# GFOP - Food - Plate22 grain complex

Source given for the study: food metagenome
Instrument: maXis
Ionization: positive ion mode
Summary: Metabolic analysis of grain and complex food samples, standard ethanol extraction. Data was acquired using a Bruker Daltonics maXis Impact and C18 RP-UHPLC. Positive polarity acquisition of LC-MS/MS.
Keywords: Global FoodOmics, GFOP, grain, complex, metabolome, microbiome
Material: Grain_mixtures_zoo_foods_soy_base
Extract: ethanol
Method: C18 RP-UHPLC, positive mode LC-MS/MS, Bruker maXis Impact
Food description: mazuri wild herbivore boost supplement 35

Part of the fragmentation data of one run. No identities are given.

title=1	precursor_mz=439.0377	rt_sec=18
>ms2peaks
80.9480 ... 5 | 96.9220 ... 33 | 98.9196 ... 15
185.0405 ... 20 | 203.0526 ... 71 | 204.0573 ... 5
205.0625 ... 4 | 277.0824 ... 4 | 365.1056 ... 100
366.1088 ... 17 | 367.1101 ... 4 | 379.1197 ... 5
381.0814 ... 11
//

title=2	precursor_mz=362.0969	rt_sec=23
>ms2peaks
85.0289 ... 7 | 97.0284 ... 4 | 101.0228 ... 4
127.0381 ... 23 | 128.0387 ... 4 | 136.0786 ... 8
145.0492 ... 16 | 165.0522 ... 5 | 169.0370 ... 5
182.0791 ... 13 | 185.0406 ... 17 | 189.0034 ... 6
200.0444 ... 8 | 201.0084 ... 5 | 203.0530 ... 100
204.0616 ... 5 | 219.0171 ... 5 | 279.0409 ... 6
//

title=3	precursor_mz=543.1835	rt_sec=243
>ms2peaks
137.0531 ... 3 | 203.0512 ... 8 | 543.1847 ... 100
//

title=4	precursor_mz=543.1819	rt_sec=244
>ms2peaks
137.0549 ... 6 | 543.1829 ... 100
//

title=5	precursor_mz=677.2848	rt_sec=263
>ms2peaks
333.0645 ... 27 | 349.2000 ... 3 | 365.1390 ... 4
367.2093 ... 100 | 368.2117 ... 22 | 369.2263 ... 4
425.2119 ... 3
//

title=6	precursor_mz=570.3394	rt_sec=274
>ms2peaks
86.0960 ... 5 | 104.1050 ... 25 | 124.9964 ... 7
184.0316 ... 4 | 184.0734 ... 100 | 185.0736 ... 7
412.2118 ... 9 | 452.2311 ... 5 | 534.3195 ... 8
535.3218 ... 5 | 552.3336 ... 19 | 570.3381 ... 13
//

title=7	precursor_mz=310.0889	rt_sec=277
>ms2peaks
149.0131 ... 5 | 181.0825 ... 4 | 205.0768 ... 8
206.0811 ... 20 | 207.0896 ... 12 | 220.0669 ... 4
233.0728 ... 3 | 235.0879 ... 11 | 236.0905 ... 5
263.0819 ... 100 | 264.0850 ... 30 | 281.0966 ... 8
//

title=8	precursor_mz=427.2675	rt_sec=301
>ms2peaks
367.1811 ... 4 | 425.2478 ... 14 | 427.2675 ... 100
//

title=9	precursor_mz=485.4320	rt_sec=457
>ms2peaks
112.0805 ... 5 | 116.0706 ... 33 | 158.0826 ... 9
341.3058 ... 8 | 408.3520 ... 11 | 409.3500 ... 7
426.3544 ... 37 | 427.3609 ... 14 | 483.3278 ... 6
485.4321 ... 100
//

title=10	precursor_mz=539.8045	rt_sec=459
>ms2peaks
125.0974 ... 4 | 227.1266 ... 5 | 245.1291 ... 2
293.2092 ... 3 | 363.1894 ... 2 | 395.7287 ... 3
412.7199 ... 5 | 413.2173 ... 3 | 413.7380 ... 3
419.7357 ... 3 | 420.7391 ... 2 | 452.2740 ... 2
452.7783 ... 2 | 469.2616 ... 8 | 525.8077 ... 12
526.3101 ... 6 | 526.8062 ... 2 | 539.8041 ... 100
//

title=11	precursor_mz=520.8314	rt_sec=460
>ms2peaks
86.0960 ... 5 | 104.1068 ... 18 | 120.0804 ... 4
124.9995 ... 7 | 184.0727 ... 100 | 185.0761 ... 4
341.3081 ... 5 | 489.2511 ... 3 | 506.3609 ... 5
//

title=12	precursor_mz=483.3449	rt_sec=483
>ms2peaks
184.0780 ... 5 | 483.3433 ... 100
//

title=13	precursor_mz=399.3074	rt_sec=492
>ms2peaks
125.0004 ... 7 | 175.0137 ... 21 | 184.0741 ... 8
193.0275 ... 4 | 231.0778 ... 9 | 399.3082 ... 100
//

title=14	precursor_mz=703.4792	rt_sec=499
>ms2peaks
184.0716 ... 16 | 603.5383 ... 5 | 700.4390 ... 23
701.3836 ... 8 | 701.4598 ... 100 | 703.4753 ... 81
//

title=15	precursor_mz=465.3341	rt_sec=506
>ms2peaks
463.3251 ... 5 | 465.3351 ... 100
//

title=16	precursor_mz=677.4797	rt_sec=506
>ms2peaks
107.0851 ... 4 | 184.0762 ... 7 | 227.1266 ... 4
353.2672 ... 8 | 476.2819 ... 3 | 675.4327 ... 15
677.4807 ... 100
//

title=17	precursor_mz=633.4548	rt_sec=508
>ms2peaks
304.2531 ... 8 | 353.2647 ... 19 | 354.2678 ... 6
631.3646 ... 5 | 631.4537 ... 13 | 633.4534 ... 100
//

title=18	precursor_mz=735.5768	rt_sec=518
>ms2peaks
184.0728 ... 37 | 185.0795 ... 4 | 306.2797 ... 16
337.2776 ... 5 | 379.2807 ... 100 | 380.2857 ... 25
381.2852 ... 5 | 437.2197 ... 4 | 545.3467 ... 3
599.4937 ... 4 | 645.3573 ... 10 | 715.4472 ... 3
732.4567 ... 5 | 733.4540 ... 37
//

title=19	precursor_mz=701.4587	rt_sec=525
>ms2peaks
133.1025 ... 5 | 184.0709 ... 19 | 333.2047 ... 8
335.2151 ... 6 | 339.2873 ... 8 | 367.2143 ... 5
601.5244 ... 5 | 615.3832 ... 7 | 683.4525 ... 7
699.4445 ... 31 | 701.4601 ... 100
//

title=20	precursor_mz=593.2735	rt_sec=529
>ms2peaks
337.2745 ... 3 | 533.2561 ... 18 | 534.2553 ... 8
591.3945 ... 5 | 593.2775 ... 100
//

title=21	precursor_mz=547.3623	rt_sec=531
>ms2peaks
155.1045 ... 3 | 547.3599 ... 100
//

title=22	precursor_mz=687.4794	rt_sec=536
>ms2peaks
184.0742 ... 8 | 335.2168 ... 5 | 349.1999 ... 2
373.2349 ... 2 | 375.2534 ... 2 | 391.2469 ... 3
573.3839 ... 2 | 587.3851 ... 2 | 683.4479 ... 2
684.4562 ... 8 | 685.4655 ... 53 | 685.5610 ... 2
687.4794 ... 100
//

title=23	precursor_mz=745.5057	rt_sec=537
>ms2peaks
184.0734 ... 18 | 185.0756 ... 2 | 265.2536 ... 1
306.2773 ... 4 | 307.2855 ... 5 | 308.2906 ... 2
309.2799 ... 4 | 310.2827 ... 2 | 337.2725 ... 1
339.2959 ... 1 | 385.2773 ... 2 | 575.5038 ... 4
576.5134 ... 2 | 603.5357 ... 11 | 604.5443 ... 5
605.5478 ... 2 | 743.4618 ... 1 | 745.5070 ... 100
//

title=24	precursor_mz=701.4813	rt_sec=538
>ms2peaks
184.0735 ... 3 | 309.2785 ... 2 | 310.2830 ... 2
311.2881 ... 1 | 333.2064 ... 1 | 335.2216 ... 1
529.3542 ... 1 | 530.3588 ... 1 | 615.3889 ... 3
616.3934 ... 1 | 655.4221 ... 1 | 657.4279 ... 1
685.4656 ... 1 | 699.4468 ... 6 | 701.4810 ... 100
//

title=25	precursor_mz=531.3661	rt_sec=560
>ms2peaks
81.0704 ... 4 | 529.3935 ... 14 | 531.3640 ... 100
//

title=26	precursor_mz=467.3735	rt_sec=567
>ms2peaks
109.1011 ... 89 | 155.1048 ... 43 | 467.3743 ... 100
//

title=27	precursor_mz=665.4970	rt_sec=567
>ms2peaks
149.0899 ... 2 | 313.2715 ... 3 | 317.2143 ... 3
329.1709 ... 5 | 337.2772 ... 2 | 339.2914 ... 2
353.2304 ... 3 | 354.2366 ... 2 | 373.2387 ... 2
385.2046 ... 2 | 409.2575 ... 5 | 662.4612 ... 5
663.4254 ... 25 | 663.4807 ... 13 | 665.4968 ... 100
//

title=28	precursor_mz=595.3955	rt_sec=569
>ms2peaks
184.0737 ... 9 | 261.1454 ... 7 | 595.3954 ... 100
//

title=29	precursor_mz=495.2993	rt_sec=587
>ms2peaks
363.1967 ... 1 | 495.3003 ... 100
//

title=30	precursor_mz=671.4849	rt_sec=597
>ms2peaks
184.0707 ... 2 | 227.1266 ... 1 | 313.2680 ... 2
333.2050 ... 2 | 335.2206 ... 6 | 336.2193 ... 1
339.2867 ... 1 | 391.2454 ... 5 | 399.2347 ... 3
467.3758 ... 2 | 483.3694 ... 2 | 543.3570 ... 2
561.3730 ... 2 | 562.3758 ... 2 | 668.4588 ... 7
669.3480 ... 2 | 669.4700 ... 32 | 671.4854 ... 100
//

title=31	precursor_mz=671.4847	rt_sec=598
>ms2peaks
184.0746 ... 2 | 189.1097 ... 3 | 227.1288 ... 3
239.2357 ... 1 | 333.2047 ... 2 | 335.2184 ... 5
391.2462 ... 2 | 399.2415 ... 2 | 467.3737 ... 3
543.3499 ... 2 | 544.3705 ... 2 | 559.3960 ... 1
575.4933 ... 3 | 637.4736 ... 1 | 667.4553 ... 1
668.4552 ... 12 | 669.4703 ... 24 | 671.4861 ... 100
//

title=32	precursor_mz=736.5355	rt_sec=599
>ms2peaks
184.0743 ... 8 | 482.3079 ... 1 | 493.3918 ... 1
601.5145 ... 1 | 733.4905 ... 1 | 733.5534 ... 1
734.4913 ... 1 | 736.5345 ... 100
//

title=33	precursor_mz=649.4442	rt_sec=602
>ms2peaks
157.1194 ... 4 | 159.1199 ... 3 | 261.2198 ... 3
275.2068 ... 4 | 289.1786 ... 8 | 290.1807 ... 5
315.1932 ... 10 | 335.2119 ... 3 | 335.2623 ... 3
337.2743 ... 5 | 339.2821 ... 4 | 340.2956 ... 6
371.2197 ... 5 | 393.2255 ... 3 | 645.4703 ... 4
646.4724 ... 28 | 647.4836 ... 26 | 649.4443 ... 100
//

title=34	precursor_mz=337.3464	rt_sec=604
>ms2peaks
72.0813 ... 40 | 81.0697 ... 46 | 95.0863 ... 100
109.1004 ... 64 | 337.3487 ... 86
//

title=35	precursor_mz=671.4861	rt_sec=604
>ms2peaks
335.2177 ... 6 | 336.2281 ... 2 | 361.1997 ... 2
391.2437 ... 4 | 416.2469 ... 2 | 429.2617 ... 2
529.3488 ... 2 | 531.3658 ... 2 | 557.3850 ... 1
581.3779 ... 21 | 582.3848 ... 8 | 583.3898 ... 2
611.4717 ... 2 | 651.4574 ... 4 | 652.4719 ... 2
668.4617 ... 4 | 669.4678 ... 15 | 671.4861 ... 100
//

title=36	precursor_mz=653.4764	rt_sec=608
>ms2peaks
227.1277 ... 4 | 319.2231 ... 4 | 335.2648 ... 3
337.2768 ... 4 | 369.2271 ... 3 | 375.2450 ... 3
485.3603 ... 4 | 613.4896 ... 4 | 650.4517 ... 4
651.4637 ... 10 | 653.4725 ... 100
//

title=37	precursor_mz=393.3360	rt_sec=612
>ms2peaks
85.1014 ... 4 | 109.0277 ... 42 | 110.0327 ... 5
115.0373 ... 8 | 127.0134 ... 5 | 127.0389 ... 100
128.0421 ... 7 | 141.0559 ... 5 | 169.0869 ... 11
183.1026 ... 12 | 184.0717 ... 19 | 197.1143 ... 7
211.1364 ... 5 | 225.1448 ... 5 | 239.1626 ... 5
253.1764 ... 5 | 264.2671 ... 6 | 265.2753 ... 5
//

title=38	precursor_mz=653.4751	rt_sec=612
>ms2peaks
317.2083 ... 9 | 339.2914 ... 5 | 373.2364 ... 5
650.4927 ... 6 | 651.4598 ... 100 | 653.4753 ... 84
//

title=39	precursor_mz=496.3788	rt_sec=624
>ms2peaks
109.1009 ... 3 | 188.1065 ... 54 | 189.1283 ... 9
190.0884 ... 3 | 216.1380 ... 85 | 217.1402 ... 16
218.1171 ... 23 | 219.1234 ... 6 | 234.1485 ... 100
235.1509 ... 14 | 493.3931 ... 3 | 494.5659 ... 100
//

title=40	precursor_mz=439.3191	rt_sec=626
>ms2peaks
173.0211 ... 100 | 174.0229 ... 9 | 191.0277 ... 5
439.3131 ... 17
//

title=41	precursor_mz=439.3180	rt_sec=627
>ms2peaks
173.0210 ... 100 | 174.0268 ... 4 | 191.0322 ... 3
439.3225 ... 9
//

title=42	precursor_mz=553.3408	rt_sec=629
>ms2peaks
179.0684 ... 4 | 221.0788 ... 4 | 441.2191 ... 11
442.2172 ... 6 | 497.2794 ... 100 | 498.2852 ... 34
499.2860 ... 7 | 550.6277 ... 49 | 551.6279 ... 13
//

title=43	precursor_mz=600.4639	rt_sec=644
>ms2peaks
165.0901 ... 10 | 207.1023 ... 3 | 250.1431 ... 5
280.1530 ... 17 | 281.1567 ... 5 | 292.1532 ... 17
293.1547 ... 5 | 322.1653 ... 8 | 334.1652 ... 4
537.3925 ... 100 | 538.3962 ... 52 | 539.3978 ... 7
558.4548 ... 6 | 600.4619 ... 6
//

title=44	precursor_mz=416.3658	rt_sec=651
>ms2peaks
123.0805 ... 5 | 150.0668 ... 24 | 151.0753 ... 100
152.0796 ... 15 | 153.0543 ... 12 | 177.0906 ... 4
191.1068 ... 17 | 416.3656 ... 29
//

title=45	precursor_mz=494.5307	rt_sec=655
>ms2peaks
137.0070 ... 4 | 187.0360 ... 8 | 256.2645 ... 6
270.3204 ... 4 | 492.5496 ... 7 | 494.5331 ... 100
//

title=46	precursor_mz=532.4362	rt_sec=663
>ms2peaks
147.0788 ... 5 | 165.0894 ... 13 | 195.0993 ... 3
207.1016 ... 100 | 208.1040 ... 10 | 249.1120 ... 13
282.2800 ... 4 | 431.3846 ... 4
//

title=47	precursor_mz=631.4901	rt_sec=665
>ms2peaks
121.0672 ... 3 | 313.2710 ... 3 | 319.2230 ... 4
355.2842 ... 2 | 616.4724 ... 27 | 617.4731 ... 16
628.5121 ... 3 | 628.7598 ... 12 | 629.0893 ... 13
629.3712 ... 25 | 629.5463 ... 4 | 629.6002 ... 3
629.7573 ... 3 | 631.4915 ... 100
//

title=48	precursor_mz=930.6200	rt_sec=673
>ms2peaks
99.0800 ... 4 | 417.2486 ... 6 | 475.2958 ... 4
649.4194 ... 4 | 707.4552 ... 6 | 927.6696 ... 4
928.6565 ... 4 | 930.6182 ... 100
//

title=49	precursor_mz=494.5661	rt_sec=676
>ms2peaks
187.0352 ... 13 | 337.8164 ... 5 | 453.3326 ... 5
492.5443 ... 8 | 494.5686 ... 100
//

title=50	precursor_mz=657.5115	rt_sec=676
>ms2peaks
317.2126 ... 6 | 319.2231 ... 4 | 373.2343 ... 5
574.6929 ... 4 | 657.5082 ... 100
//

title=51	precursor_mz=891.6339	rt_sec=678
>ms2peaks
184.0734 ... 16 | 549.2482 ... 14 | 591.2582 ... 89
592.2629 ... 100 | 593.2646 ... 31 | 608.2637 ... 19
609.2710 ... 66 | 610.2793 ... 43 | 611.2740 ... 13
803.5437 ... 62 | 804.5444 ... 25 | 805.5457 ... 17
870.5610 ... 16 | 873.6204 ... 14 | 887.5701 ... 15
888.5772 ... 31 | 889.5742 ... 26 | 891.6307 ... 42
//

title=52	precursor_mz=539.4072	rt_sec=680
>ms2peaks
264.2745 ... 5 | 282.2796 ... 8 | 536.5949 ... 10
537.6227 ... 11 | 539.4077 ... 100
//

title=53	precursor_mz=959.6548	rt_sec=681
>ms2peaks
365.1966 ... 4 | 595.4656 ... 5 | 676.4609 ... 6
789.5646 ... 38 | 790.5690 ... 17 | 791.5668 ... 4
857.5942 ... 11 | 858.5952 ... 6 | 875.5937 ... 11
876.5928 ... 5 | 883.6134 ... 7 | 884.6099 ... 4
941.6573 ... 5 | 945.6734 ... 4 | 955.6655 ... 5
956.6650 ... 5 | 957.6862 ... 11 | 959.6480 ... 100
//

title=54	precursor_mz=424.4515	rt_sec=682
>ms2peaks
88.0767 ... 1 | 102.0925 ... 1 | 200.2011 ... 10
201.2042 ... 1 | 228.2320 ... 6 | 229.2379 ... 1
256.2654 ... 6 | 257.2648 ... 1 | 281.1270 ... 1
365.1911 ... 2 | 422.4370 ... 1 | 424.4510 ... 100
//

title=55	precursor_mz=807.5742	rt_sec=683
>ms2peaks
109.1017 ... 2 | 125.0956 ... 2 | 184.0723 ... 7
211.0924 ... 3 | 227.1285 ... 2 | 507.3664 ... 2
527.3331 ... 5 | 528.3342 ... 4 | 529.3486 ... 9
597.4889 ... 3 | 619.4591 ... 2 | 804.5528 ... 3
804.6116 ... 3 | 804.8647 ... 4 | 805.2112 ... 2
805.5530 ... 9 | 806.0544 ... 2 | 807.5745 ... 100
//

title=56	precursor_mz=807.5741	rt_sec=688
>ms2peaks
184.0729 ... 5 | 198.1503 ... 5 | 211.0881 ... 8
261.2219 ... 3 | 527.3396 ... 6 | 529.3506 ... 10
532.3942 ... 3 | 619.4699 ... 6 | 804.2028 ... 4
804.5572 ... 4 | 805.5303 ... 5 | 805.6064 ... 4
805.7913 ... 3 | 807.5731 ... 100
//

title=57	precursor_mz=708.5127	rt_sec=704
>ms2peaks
439.2051 ... 13 | 440.2066 ... 3 | 495.2667 ... 70
496.2685 ... 25 | 551.3295 ... 95 | 552.3325 ... 32
553.3315 ... 7 | 607.3909 ... 100 | 608.3944 ... 50
609.3950 ... 8 | 663.4531 ... 98 | 664.4569 ... 44
665.4565 ... 11 | 708.5141 ... 4
//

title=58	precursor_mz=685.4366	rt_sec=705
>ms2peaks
685.4362 ... 100
//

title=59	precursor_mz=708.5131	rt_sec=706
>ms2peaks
439.2033 ... 12 | 440.2057 ... 3 | 495.2672 ... 75
496.2704 ... 19 | 497.2717 ... 3 | 551.3285 ... 100
552.3326 ... 38 | 553.3336 ... 7 | 607.3927 ... 100
608.3958 ... 44 | 609.3973 ... 8 | 663.4545 ... 76
664.4575 ... 40 | 665.4602 ... 9
//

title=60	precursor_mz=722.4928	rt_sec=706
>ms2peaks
439.2051 ... 5 | 495.2661 ... 29 | 496.2702 ... 9
551.3292 ... 38 | 552.3318 ... 14 | 607.3913 ... 37
608.3950 ... 16 | 609.3994 ... 3 | 663.4545 ... 27
664.4573 ... 12 | 685.4366 ... 100 | 686.4397 ... 33
//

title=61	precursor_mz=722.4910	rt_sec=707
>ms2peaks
439.2037 ... 6 | 495.2663 ... 38 | 496.2695 ... 12
551.3286 ... 43 | 552.3323 ... 15 | 553.3328 ... 3
607.3913 ... 36 | 608.3950 ... 16 | 609.3980 ... 3
663.4542 ... 28 | 664.4559 ... 13 | 685.4360 ... 100
686.4396 ... 33
//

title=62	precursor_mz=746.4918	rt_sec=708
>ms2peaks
83.0610 ... 16 | 87.0569 ... 19 | 184.0729 ... 24
185.0787 ... 5 | 439.2064 ... 6 | 495.2661 ... 78
496.2739 ... 21 | 551.3291 ... 100 | 552.3294 ... 34
553.3293 ... 8 | 607.3903 ... 84 | 608.3981 ... 33
609.3882 ... 13 | 663.4515 ... 61 | 664.4576 ... 43
665.4573 ... 8 | 685.4249 ... 5 | 743.5953 ... 7
//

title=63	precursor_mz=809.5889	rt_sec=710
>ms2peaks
150.1021 ... 3 | 189.1106 ... 1 | 211.0931 ... 7
212.1001 ... 1 | 227.1240 ... 1 | 507.3704 ... 1
508.3723 ... 1 | 527.3372 ... 1 | 529.3491 ... 14
530.3535 ... 4 | 531.3652 ... 2 | 535.2751 ... 2
599.5042 ... 3 | 600.5031 ... 1 | 621.4830 ... 2
622.4854 ... 2 | 807.6043 ... 2 | 809.5905 ... 100
//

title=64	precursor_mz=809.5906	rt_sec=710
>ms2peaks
184.0744 ... 1 | 189.1120 ... 1 | 211.0949 ... 7
212.0978 ... 1 | 227.1284 ... 1 | 507.3652 ... 1
508.3665 ... 1 | 527.3379 ... 1 | 529.3496 ... 14
530.3569 ... 5 | 531.3517 ... 1 | 535.2723 ... 1
599.5026 ... 4 | 600.5085 ... 2 | 621.4849 ... 3
622.4875 ... 1 | 807.5945 ... 1 | 809.5907 ... 100
//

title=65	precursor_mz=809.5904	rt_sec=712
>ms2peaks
211.0939 ... 6 | 227.1280 ... 2 | 263.2378 ... 2
507.3690 ... 2 | 508.3710 ... 1 | 509.3741 ... 1
527.3455 ... 1 | 529.3505 ... 15 | 530.3534 ... 5
531.3597 ... 2 | 535.2743 ... 1 | 599.5031 ... 4
600.5069 ... 2 | 621.4848 ... 4 | 622.4910 ... 2
639.4946 ... 1 | 807.5772 ... 1 | 809.5901 ... 100
//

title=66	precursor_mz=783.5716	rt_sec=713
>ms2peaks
95.0866 ... 3 | 109.0999 ... 3 | 124.0851 ... 6
125.0907 ... 2 | 184.0751 ... 6 | 211.0959 ... 5
227.1301 ... 4 | 489.3558 ... 3 | 491.3723 ... 3
505.3541 ... 8 | 506.3562 ... 4 | 527.3333 ... 13
528.3409 ... 2 | 529.3595 ... 3 | 573.4916 ... 4
781.5799 ... 3 | 781.6195 ... 3 | 783.5751 ... 100
//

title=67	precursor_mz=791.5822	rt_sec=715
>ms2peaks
109.1019 ... 2 | 130.1557 ... 2 | 195.0990 ... 6
263.2382 ... 2 | 337.2704 ... 1 | 489.3568 ... 3
490.3578 ... 2 | 491.3721 ... 5 | 511.3373 ... 5
512.3400 ... 4 | 513.3525 ... 9 | 514.3524 ... 2
597.4886 ... 4 | 619.4705 ... 5 | 620.4758 ... 2
789.5649 ... 2 | 789.6153 ... 2 | 791.5806 ... 100
//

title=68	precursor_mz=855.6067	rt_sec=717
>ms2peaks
261.1446 ... 15 | 262.1488 ... 2 | 555.4005 ... 2
577.3851 ... 14 | 578.3914 ... 4 | 579.3920 ... 1
595.4719 ... 2 | 596.4771 ... 3 | 617.4606 ... 1
618.4601 ... 1 | 852.2573 ... 1 | 852.5568 ... 1
853.0616 ... 1 | 853.6033 ... 1 | 855.6110 ... 100
//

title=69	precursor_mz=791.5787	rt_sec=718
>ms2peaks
128.1079 ... 6 | 184.0750 ... 11 | 195.1001 ... 8
489.3625 ... 6 | 491.3700 ... 6 | 511.3380 ... 7
513.3643 ... 10 | 597.4932 ... 6 | 791.5783 ... 100
//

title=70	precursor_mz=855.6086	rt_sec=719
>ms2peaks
221.1539 ... 1 | 261.1464 ... 19 | 262.1477 ... 2
555.4025 ... 2 | 556.4017 ... 1 | 577.3866 ... 16
578.3903 ... 6 | 579.3903 ... 2 | 595.4711 ... 2
596.4775 ... 1 | 617.4542 ... 2 | 852.6221 ... 1
853.3228 ... 1 | 853.6367 ... 1 | 855.6118 ... 100
//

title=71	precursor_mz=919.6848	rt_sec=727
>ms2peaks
310.2852 ... 4 | 643.4609 ... 5 | 917.6517 ... 4
919.6880 ... 100
//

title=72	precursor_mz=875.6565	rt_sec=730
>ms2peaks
307.2638 ... 2 | 309.2787 ... 3 | 310.2912 ... 2
533.2592 ... 2 | 534.2551 ... 3 | 592.2666 ... 3
593.2717 ... 7 | 594.2763 ... 5 | 595.2831 ... 2
871.5814 ... 3 | 872.5751 ... 10 | 873.0938 ... 2
873.5886 ... 5 | 875.6583 ... 100
//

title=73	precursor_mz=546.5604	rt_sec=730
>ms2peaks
545.3857 ... 5 | 546.4498 ... 5 | 546.5609 ... 100
//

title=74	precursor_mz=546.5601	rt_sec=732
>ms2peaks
518.5642 ... 7 | 546.5615 ... 100
//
